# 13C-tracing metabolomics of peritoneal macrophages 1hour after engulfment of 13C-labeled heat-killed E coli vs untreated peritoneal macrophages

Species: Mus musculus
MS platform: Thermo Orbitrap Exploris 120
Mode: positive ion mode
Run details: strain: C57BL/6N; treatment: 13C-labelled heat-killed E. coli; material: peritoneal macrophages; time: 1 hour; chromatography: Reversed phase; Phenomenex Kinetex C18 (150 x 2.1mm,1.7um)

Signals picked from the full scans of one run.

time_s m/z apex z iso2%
38 352.055 2.6e5 - -
38 287.145 2.5e5 - -
38 247.042 2.5e5 - -
38 386.047 2.4e5 - -
38 278.117 2.3e5 - -
38 235.111 2.3e5 - -
38 315.114 2.3e5 - -
38 311.124 2.2e5 - -
38 243.183 2.2e5 - -
38 599.390 2.2e5 - -
38 283.129 2.0e5 - -
38 310.176 2.0e5 - -
38 250.191 2.0e5 - -
38 306.159 2.0e5 - -
38 271.075 2.0e5 - -
38 303.145 2.0e5 - -
38 407.264 1.8e5 - -
38 794.413 1.8e5 - -
38 251.106 1.7e5 - -
38 660.773 1.7e5 - -
38 112.051 1.7e5 - -
38 312.105 1.6e5 - -
38 766.418 1.6e5 - -
38 256.850 1.6e5 - -
38 170.081 1.5e5 - -
38 251.070 1.5e5 - -
38 295.129 1.5e5 - -
38 660.916 1.5e5 - -
38 176.055 1.5e5 - -
38 211.105 1.4e5 - -
38 255.131 1.4e5 - -
38 244.129 1.4e5 - -
38 512.258 1.4e5 - -
38 419.225 1.4e5 - -
38 680.926 1.4e5 - -
38 257.162 1.4e5 - -
38 142.063 1.3e5 - -
38 681.069 1.3e5 - -
38 275.100 1.3e5 - -
38 357.100 1.3e5 - -
